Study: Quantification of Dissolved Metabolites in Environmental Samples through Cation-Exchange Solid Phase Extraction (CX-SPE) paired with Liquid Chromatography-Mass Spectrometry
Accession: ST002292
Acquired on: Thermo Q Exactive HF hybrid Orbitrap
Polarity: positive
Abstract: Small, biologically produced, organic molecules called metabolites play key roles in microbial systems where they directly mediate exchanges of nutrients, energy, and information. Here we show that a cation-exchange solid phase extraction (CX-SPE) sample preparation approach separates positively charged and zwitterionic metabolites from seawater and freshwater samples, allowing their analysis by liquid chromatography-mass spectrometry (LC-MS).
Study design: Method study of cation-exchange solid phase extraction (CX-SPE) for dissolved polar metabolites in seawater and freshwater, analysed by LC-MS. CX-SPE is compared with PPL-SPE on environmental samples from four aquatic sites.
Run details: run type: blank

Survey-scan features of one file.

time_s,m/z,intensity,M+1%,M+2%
457,252.123,2.9e4,-,-
457,616.265,2.8e4,-,-
457,150.092,2.6e4,-,-
457,512.504,2.2e4,-,-
457,564.259,2.1e4,-,-
457,240.124,2.0e4,-,-
457,103.956,1.6e4,-,-
458,100.937,1.1e5,-,-
458,66.035,7.0e4,-,-
458,263.095,4.0e4,-,-
458,475.144,3.2e4,-,-
458,178.987,3.2e4,-,-
458,237.124,1.8e4,-,-
458,399.972,1.7e4,-,-
459,230.048,1.3e5,-,-
459,613.246,6.9e4,-,-
459,550.710,6.0e4,42,-
459,104.969,5.3e4,-,-
459,379.172,3.8e4,-,-
459,579.688,3.8e4,-,-
459,186.185,3.6e4,-,-
459,173.071,3.0e4,-,-
459,235.913,2.8e4,-,-
459,101.108,2.4e4,-,-
459,331.202,2.4e4,-,-
459,430.021,2.3e4,-,-
459,492.238,2.1e4,-,-
460,424.187,9.6e4,-,-
460,146.081,6.7e4,-,-
460,474.145,6.1e4,-,-
460,505.121,5.3e4,-,-
460,396.169,5.1e4,-,-
460,90.917,3.9e4,-,-
460,106.948,3.5e4,-,-
460,135.011,3.4e4,-,-
460,181.138,3.3e4,-,-
460,168.063,3.1e4,-,-
460,188.128,2.9e4,-,-
460,460.270,2.8e4,-,-
460,179.118,2.5e4,-,-
460,136.019,2.4e4,-,-
460,166.050,2.4e4,-,-
461,615.262,1.0e5,-,-
461,193.095,5.7e4,-,-
461,275.104,4.3e4,-,-
461,89.108,3.9e4,-,-
461,401.248,3.3e4,-,-
461,252.025,3.2e4,-,-
461,340.619,3.2e4,-,-
461,163.076,2.9e4,-,-
461,149.014,2.9e4,-,-
461,453.190,2.8e4,-,-
461,659.288,2.7e4,-,-
461,422.203,2.5e4,-,-
461,78.956,2.5e4,-,-
461,156.102,2.2e4,-,-
461,140.071,2.2e4,-,-
461,135.044,1.8e4,-,-
461,656.254,1.1e5,29,22
461,128.071,1.0e5,-,-
461,111.044,5.6e4,-,-
461,504.124,3.8e4,-,-
461,456.156,3.2e4,-,-
461,714.211,2.7e4,-,-
461,107.071,2.7e4,-,-
461,216.096,2.5e4,-,-
461,139.076,2.2e4,-,-
461,140.959,2.1e4,-,-
461,104.107,2.0e4,-,-
461,109.102,2.0e4,-,-
462,232.062,5.6e4,-,-
462,198.149,3.2e4,-,-
462,126.086,2.7e4,-,-
462,224.128,1.9e4,-,-
463,105.045,1.1e5,-,-
463,214.126,8.0e4,-,-
463,318.170,3.1e4,-,-
463,185.129,2.8e4,-,-
463,345.181,2.7e4,-,-
463,117.066,2.7e4,-,-
463,113.084,2.6e4,-,-
463,121.029,2.4e4,-,-
463,614.249,2.2e4,-,-
463,339.265,2.2e4,-,-
463,208.061,2.1e4,-,-
463,315.301,2.1e4,-,-
463,521.217,2.0e4,-,-
464,340.083,1.8e5,-,-
464,112.040,3.0e4,-,-
464,580.688,1.9e4,-,-
465,242.095,3.5e4,-,-
465,98.061,2.1e4,-,-
465,245.079,1.8e4,-,-
465,312.144,1.8e4,-,-
466,112.062,3.9e4,-,-
466,68.050,2.9e4,-,-
466,233.915,2.4e4,-,-
466,251.991,2.3e4,-,-
466,108.081,2.3e4,-,-
466,216.124,2.0e4,-,-
466,132.066,1.9e4,-,-
467,110.080,3.1e4,-,-
467,158.081,2.8e4,-,-
467,294.952,2.4e4,-,-
468,140.034,8.2e4,-,-
468,109.040,3.6e4,-,-
468,187.079,3.4e4,-,-
468,209.154,2.9e4,-,-
468,114.055,2.7e4,-,-
468,216.067,2.3e4,-,-
468,97.065,2.0e4,-,-
468,164.107,2.0e4,-,-
468,115.051,1.9e4,-,-
468,114.067,1.9e4,-,-
468,264.123,1.8e4,-,-
469,141.066,1.3e5,-,-
469,176.139,7.4e4,-,-
469,127.050,6.9e4,-,-
469,123.056,4.8e4,-,-
469,382.201,3.5e4,-,-
469,153.066,2.8e4,-,-
469,156.991,2.6e4,-,-
469,84.081,2.1e4,-,-
469,229.199,2.0e4,-,-
469,187.144,2.0e4,-,-
469,149.060,2.0e4,-,-
469,147.055,1.9e4,-,-
469,182.129,1.8e4,-,-
469,138.055,1.8e4,-,-
470,231.105,2.7e4,-,-
470,397.398,2.3e4,-,-
471,227.762,2.4e4,-,-
471,398.126,2.2e4,-,-
472,208.133,6.9e4,-,-
472,395.216,4.0e4,-,-
472,227.175,2.5e4,-,-
472,438.113,2.3e4,-,-
473,418.291,3.0e4,-,-
473,210.059,1.7e4,-,-
473,73.065,1.6e4,-,-
474,466.991,2.1e4,-,-
474,229.094,1.9e4,-,-
475,430.058,1.1e5,-,-
475,256.107,2.5e4,-,-
475,648.700,2.1e4,-,-
475,251.991,2.0e4,-,-
475,194.997,1.8e4,-,-
475,217.107,1.7e4,-,-
476,218.970,1.5e5,-,-
476,543.156,4.9e4,-,-
476,259.997,4.7e4,-,-
476,437.612,4.2e4,-,-
476,223.977,3.7e4,-,-
476,199.079,2.4e4,-,-
476,157.134,2.0e4,-,-
476,153.102,1.8e4,-,-
476,174.055,1.6e4,-,-
477,412.390,1.5e5,-,-
477,641.146,8.3e4,29,-
477,183.965,2.8e4,-,-
477,448.164,2.5e4,-,-
477,244.118,2.4e4,-,-
477,213.160,2.4e4,-,-
477,272.153,2.3e4,-,-
477,134.071,2.2e4,-,-
477,158.097,2.1e4,-,-
477,410.374,1.9e4,-,-
477,166.108,3.2e4,-,-
477,167.082,2.3e4,-,-
477,97.065,2.2e4,-,-
477,244.177,2.0e4,-,-
478,98.097,7.3e4,-,-
478,235.108,3.4e4,-,-
478,171.040,2.7e4,-,-
478,521.217,2.3e4,-,-
478,155.054,2.1e4,-,-
478,98.061,2.0e4,-,-
479,182.081,3.9e4,-,-
479,250.107,3.5e4,-,-
479,170.081,2.3e4,-,-
479,227.049,2.1e4,-,-
479,124.040,2.0e4,-,-
479,371.229,1.9e4,-,-
479,73.066,1.9e4,-,-
479,108.056,1.6e4,-,-
480,268.155,2.2e4,-,-
480,149.060,1.7e4,-,-
481,368.601,2.5e4,-,-
481,579.688,2.4e4,-,-
481,137.071,2.0e4,-,-
481,67.030,2.0e4,-,-
481,84.045,1.7e4,-,-
482,215.035,1.7e4,-,-
483,215.110,3.2e4,-,-
483,81.071,2.6e4,-,-
483,153.077,2.0e4,-,-
483,188.129,1.7e4,-,-
484,233.121,4.8e4,-,-
484,110.080,2.4e4,-,-
484,128.071,2.3e4,-,-
484,167.093,2.2e4,-,-
484,122.060,2.1e4,-,-
484,95.050,2.1e4,-,-
485,100.051,2.6e4,-,-
485,504.124,2.5e4,-,-
485,326.160,2.1e4,-,-
486,105.045,1.2e5,-,-
486,141.034,3.6e4,-,-
486,255.044,3.2e4,-,-
486,142.123,2.3e4,-,-
486,163.087,2.2e4,-,-
486,100.040,1.8e4,-,-
486,120.056,1.8e4,-,-
486,179.118,1.6e4,-,-
487,294.134,2.5e4,-,-
487,208.170,1.9e4,-,-
487,536.166,1.9e4,-,-
487,168.066,1.6e4,-,-
488,134.072,2.4e4,-,-
488,252.025,2.2e4,-,-
488,209.129,2.0e4,-,-
488,175.098,1.9e4,-,-
488,132.056,1.7e4,-,-
488,167.118,1.6e4,-,-
489,109.102,1.9e4,-,-
490,271.075,2.4e4,-,-
490,243.105,2.1e4,-,-
490,156.102,1.9e4,-,-
490,153.102,1.9e4,-,-
491,441.137,9.9e4,-,-
491,532.721,2.5e4,-,-
491,674.206,2.4e4,-,-
491,117.103,2.1e4,-,-
491,73.066,1.7e4,-,-
492,485.100,4.3e4,-,-
492,346.154,3.3e4,-,-
492,174.124,2.3e4,-,-
492,121.076,2.1e4,-,-
492,115.051,1.9e4,-,-
492,421.049,1.7e4,-,-
492,217.090,2.9e4,-,-
492,216.096,2.3e4,-,-
492,345.181,1.8e4,-,-
493,578.275,1.3e5,-,-
493,696.188,5.4e4,-,-
493,274.012,4.6e4,-,-
493,160.108,3.4e4,-,-
493,232.137,3.4e4,-,-
493,189.020,2.7e4,-,-
493,570.677,2.7e4,-,-
493,313.143,2.4e4,-,-
493,94.053,2.1e4,-,-
493,335.159,2.0e4,-,-
493,463.118,1.8e4,-,-
493,176.140,1.7e4,-,-
493,239.065,1.6e4,-,-
494,220.133,2.4e4,-,-
494,243.134,1.9e4,-,-
495,138.055,1.2e5,-,-
495,113.084,1.9e4,-,-
495,126.970,1.6e4,-,-
496,67.030,2.0e4,-,-
496,182.129,2.0e4,-,-
496,164.107,1.9e4,-,-
497,659.287,1.9e4,-,-
497,194.129,1.8e4,-,-
497,161.092,1.6e4,-,-
498,407.050,2.6e4,-,-
498,315.301,2.3e4,-,-
498,114.055,2.2e4,-,-
498,156.991,2.1e4,-,-
498,460.270,2.0e4,-,-
498,98.061,1.7e4,-,-
499,157.061,3.0e4,-,-
499,397.398,2.1e4,-,-
499,492.238,2.0e4,-,-
499,210.058,1.8e4,-,-
499,122.060,1.7e4,-,-
501,251.991,2.3e4,-,-
501,352.260,1.9e4,-,-
501,371.229,1.8e4,-,-
501,430.023,1.8e4,-,-
502,298.177,2.6e4,-,-
502,166.086,2.5e4,-,-
502,150.113,2.1e4,-,-
502,280.121,2.0e4,-,-
502,218.936,1.9e4,-,-
502,315.218,1.9e4,-,-
503,173.071,1.8e4,-,-
504,409.005,1.0e5,-,-
504,154.050,3.5e4,-,-
504,140.959,3.2e4,-,-
504,195.113,2.6e4,-,-
504,312.144,2.3e4,-,-
504,403.234,2.2e4,-,-
504,423.021,1.9e4,-,-
504,233.915,1.9e4,-,-
504,156.102,1.9e4,-,-
504,121.040,1.9e4,-,-
504,208.170,1.6e4,-,-
505,178.108,1.4e5,-,-
505,299.160,5.4e4,-,-
505,385.197,4.8e4,-,-
505,178.987,2.6e4,-,-
505,224.100,2.2e4,-,-
505,159.113,2.1e4,-,-
505,436.198,2.0e4,-,-
506,579.278,4.6e4,-,-
506,579.688,3.1e4,-,-
506,315.158,3.0e4,-,-
506,185.129,2.0e4,-,-
506,161.096,1.7e4,-,-
507,445.668,6.2e4,-,-
507,504.124,3.5e4,-,-
507,93.035,2.8e4,-,-
507,243.134,2.5e4,-,-
507,429.279,1.8e4,-,-
507,349.995,1.8e4,-,-
508,474.647,2.7e4,-,-
508,157.170,2.7e4,-,-
508,172.109,2.0e4,-,-
508,92.071,1.9e4,-,-
508,160.133,1.7e4,-,-
508,658.250,2.1e4,-,-
508,82.946,2.1e4,-,-
508,103.956,2.0e4,-,-
508,113.060,1.7e4,-,-
509,105.045,1.0e5,-,-
509,580.688,2.6e4,-,-
509,95.050,2.1e4,-,-
509,195.077,2.1e4,-,-
509,350.612,1.9e4,-,-
509,140.057,1.8e4,-,-
509,126.055,1.6e4,-,-
510,303.126,3.9e4,-,-
510,242.223,3.2e4,-,-
510,153.027,2.8e4,-,-
510,162.103,2.6e4,-,-
510,279.160,2.2e4,-,-
510,326.160,1.8e4,-,-
510,427.155,1.7e4,-,-
511,524.217,4.3e4,-,-
511,131.046,2.8e4,-,-
511,146.081,2.6e4,-,-
511,262.144,2.2e4,-,-
511,250.941,1.8e4,-,-
512,132.066,3.8e4,-,-
512,76.076,1.8e4,-,-
512,210.059,1.8e4,-,-
512,175.098,1.8e4,-,-
513,167.093,2.5e4,-,-
513,121.029,2.3e4,-,-
514,429.199,2.5e4,-,-
514,152.071,2.2e4,-,-
514,410.374,2.0e4,-,-
514,176.140,1.9e4,-,-
514,149.060,1.8e4,-,-
514,156.102,1.6e4,-,-
515,412.390,9.1e4,-,-
515,214.180,1.7e4,-,-
515,223.116,1.6e4,-,-
516,134.072,1.8e4,-,-
516,179.118,1.8e4,-,-
517,148.097,8.8e4,-,-
517,140.034,2.3e4,-,-
517,179.065,2.0e4,-,-
517,294.952,2.0e4,-,-
517,157.134,1.6e4,-,-
518,222.113,1.1e5,-,-
518,105.045,1.0e5,-,-
518,96.056,5.5e4,-,-
518,549.071,5.5e4,-,-
518,547.074,4.4e4,-,-
518,126.896,4.2e4,-,-
518,337.983,3.8e4,-,-
518,124.898,3.6e4,-,-
518,208.133,3.2e4,-,-
518,259.100,3.1e4,-,-
518,120.056,3.0e4,-,-
518,220.133,2.6e4,-,-
518,429.279,2.1e4,-,-
518,212.165,2.0e4,-,-
518,244.118,2.0e4,-,-
518,97.065,1.9e4,-,-
518,341.104,1.9e4,-,-
518,102.055,1.9e4,-,-
518,153.066,1.8e4,-,-
518,163.123,1.8e4,-,-
518,245.150,1.7e4,-,-
519,112.062,4.9e4,-,-
519,219.113,4.5e4,-,-
519,335.986,4.5e4,-,-
519,497.119,4.3e4,-,-
519,251.223,2.6e4,-,-
519,97.051,2.4e4,-,-
519,136.076,2.4e4,-,-
519,431.385,2.3e4,-,-
519,150.092,2.3e4,-,-
519,106.066,2.2e4,-,-
519,551.211,2.2e4,-,-
